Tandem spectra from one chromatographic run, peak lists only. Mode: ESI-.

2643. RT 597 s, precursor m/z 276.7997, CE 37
masses = np.array([126.9053, 276.7998])
heights = np.array([100, 91])

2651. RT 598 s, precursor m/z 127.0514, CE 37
masses = np.array([126.9053])
heights = np.array([100])

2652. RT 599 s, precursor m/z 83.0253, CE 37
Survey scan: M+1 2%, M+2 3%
masses = np.array([72.6173, 74.6379, 83.0253])
heights = np.array([13, 6, 100])

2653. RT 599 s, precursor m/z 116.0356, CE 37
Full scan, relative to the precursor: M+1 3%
masses = np.array([51.9236, 73.1144, 95.5703, 96.2632, 104.9037])
heights = np.array([92, 89, 89, 87, 100])

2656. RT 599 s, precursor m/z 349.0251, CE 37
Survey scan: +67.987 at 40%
masses = np.array([71.9629, 82.0352, 92.9925, 112.9859, 144.8846, 145.0622, 193.8399, 213.0497, 306.6938, 324.8281])
heights = np.array([7, 9, 7, 13, 7, 100, 8, 14, 8, 8])

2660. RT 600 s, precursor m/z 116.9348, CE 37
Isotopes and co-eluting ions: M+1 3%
masses = np.array([73.0297, 79.9172, 90.9940, 99.0091, 116.9350])
heights = np.array([33, 4, 4, 5, 100])

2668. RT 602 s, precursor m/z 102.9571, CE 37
masses = np.array([59.0138, 71.1051, 102.9564])
heights = np.array([100, 28, 3])

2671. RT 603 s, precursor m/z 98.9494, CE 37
masses = np.array([82.9544, 98.9493])
heights = np.array([5, 100])

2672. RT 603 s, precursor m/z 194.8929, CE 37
masses = np.array([126.9053, 194.8928])
heights = np.array([100, 4])

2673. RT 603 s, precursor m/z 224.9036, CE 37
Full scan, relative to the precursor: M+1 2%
masses = np.array([126.9052])
heights = np.array([100])

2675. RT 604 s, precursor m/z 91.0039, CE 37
masses = np.array([72.6635, 80.3107, 87.2279])
heights = np.array([100, 72, 65])

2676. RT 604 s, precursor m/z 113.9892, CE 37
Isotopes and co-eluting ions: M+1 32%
masses = np.array([58.5246, 58.5585, 62.6331, 71.8376, 78.6763])
heights = np.array([37, 34, 43, 100, 39])

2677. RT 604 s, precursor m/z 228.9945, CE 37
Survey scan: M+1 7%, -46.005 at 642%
masses = np.array([70.5724, 82.7904, 122.8358, 126.5026])
heights = np.array([83, 96, 100, 99])

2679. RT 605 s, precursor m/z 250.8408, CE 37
masses = np.array([100.9463, 126.9052, 250.8409])
heights = np.array([100, 9, 21])

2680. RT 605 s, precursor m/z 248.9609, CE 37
masses = np.array([98.9493, 112.9859, 126.9053])
heights = np.array([100, 10, 13])

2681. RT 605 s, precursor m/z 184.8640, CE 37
masses = np.array([126.9053, 130.1140, 149.6943, 184.8641])
heights = np.array([100, 4, 4, 49])

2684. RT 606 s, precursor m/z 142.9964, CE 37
masses = np.array([52.2255, 58.2662, 72.1382, 75.0090, 97.2139])
heights = np.array([11, 11, 44, 100, 10])

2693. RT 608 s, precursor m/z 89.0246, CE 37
masses = np.array([59.8911, 60.7451, 85.7679, 89.0251])
heights = np.array([53, 48, 57, 100])

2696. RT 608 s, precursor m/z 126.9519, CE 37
masses = np.array([126.9053, 127.0515])
heights = np.array([100, 1])

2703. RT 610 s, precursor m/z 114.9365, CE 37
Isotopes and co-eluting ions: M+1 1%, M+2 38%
masses = np.array([52.8341, 61.8130, 62.6603, 65.7967, 71.9491, 73.2503, 87.4719, 106.6096, 110.2513, 114.9366])
heights = np.array([2, 2, 2, 1, 7, 2, 2, 1, 2, 100])

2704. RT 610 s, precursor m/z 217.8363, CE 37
masses = np.array([53.5018, 70.3229, 70.4891, 72.8206, 126.9053, 141.2874, 189.9143, 190.5679, 217.8365])
heights = np.array([3, 3, 4, 3, 44, 3, 3, 4, 100])

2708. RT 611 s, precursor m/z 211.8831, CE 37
masses = np.array([72.5916, 126.9054, 129.4078, 211.8836])
heights = np.array([3, 100, 3, 13])

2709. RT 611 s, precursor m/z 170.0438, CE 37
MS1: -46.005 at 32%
masses = np.array([63.9439, 102.0564, 104.4316, 117.7103, 126.7613])
heights = np.array([5, 100, 5, 5, 5])

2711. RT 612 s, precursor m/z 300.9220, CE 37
masses = np.array([65.1166, 87.3781, 126.9053, 162.8072, 168.5445])
heights = np.array([8, 8, 100, 8, 8])

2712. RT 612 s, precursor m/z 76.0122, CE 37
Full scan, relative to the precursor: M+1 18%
masses = np.array([53.9715, 68.5203, 72.3567, 76.0124])
heights = np.array([11, 11, 22, 100])

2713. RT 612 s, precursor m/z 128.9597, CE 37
masses = np.array([53.6462, 55.0532, 67.6194, 72.1771])
heights = np.array([100, 75, 68, 83])

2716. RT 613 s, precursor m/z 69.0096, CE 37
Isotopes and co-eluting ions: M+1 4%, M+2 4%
masses = np.array([50.0132, 50.7644, 51.1899, 55.1755, 56.6974, 69.0097])
heights = np.array([52, 62, 50, 64, 54, 100])

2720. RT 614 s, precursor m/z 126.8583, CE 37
masses = np.array([126.9053])
heights = np.array([100])

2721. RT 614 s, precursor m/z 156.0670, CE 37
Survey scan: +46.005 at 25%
masses = np.array([55.3346, 63.3186, 70.5340, 87.7364, 90.8467, 94.4581, 100.4996, 107.9100, 136.5543, 149.4523, 156.0676])
heights = np.array([18, 20, 20, 17, 19, 18, 19, 18, 19, 18, 100])

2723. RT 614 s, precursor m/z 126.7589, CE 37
masses = np.array([126.9054])
heights = np.array([100])

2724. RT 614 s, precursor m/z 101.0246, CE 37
masses = np.array([84.9513])
heights = np.array([100])

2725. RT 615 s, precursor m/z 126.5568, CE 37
masses = np.array([126.9053, 127.0499])
heights = np.array([100, 1])

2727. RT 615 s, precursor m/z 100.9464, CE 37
masses = np.array([84.9515, 100.9463])
heights = np.array([5, 100])

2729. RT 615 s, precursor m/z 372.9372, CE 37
masses = np.array([64.3334, 73.4548, 76.5640, 100.5834, 102.3674, 126.9054, 171.1984])
heights = np.array([4, 4, 4, 3, 3, 100, 4])

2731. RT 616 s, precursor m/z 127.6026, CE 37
masses = np.array([50.9359])
heights = np.array([100])

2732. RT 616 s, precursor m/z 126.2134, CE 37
masses = np.array([72.3952, 126.2131])
heights = np.array([53, 100])

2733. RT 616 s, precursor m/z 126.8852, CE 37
masses = np.array([126.9053, 127.0482])
heights = np.array([100, 1])

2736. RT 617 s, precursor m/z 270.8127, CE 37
masses = np.array([126.9053])
heights = np.array([100])

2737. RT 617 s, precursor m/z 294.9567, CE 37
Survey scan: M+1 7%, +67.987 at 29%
masses = np.array([126.9053])
heights = np.array([100])

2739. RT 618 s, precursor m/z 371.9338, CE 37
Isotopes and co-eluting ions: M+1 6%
masses = np.array([126.9054])
heights = np.array([100])

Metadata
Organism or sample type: Mus musculus
MS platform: Thermo Q Exactive Plus Orbitrap
Time: 60 min after glutamine
Material: primary hepatocytes
Treatment: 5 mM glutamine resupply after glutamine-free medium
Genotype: GLS2 knockout
Sample: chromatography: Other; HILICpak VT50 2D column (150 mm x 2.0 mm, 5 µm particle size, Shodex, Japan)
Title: GLS2KO vs WT mouse hepatocytes
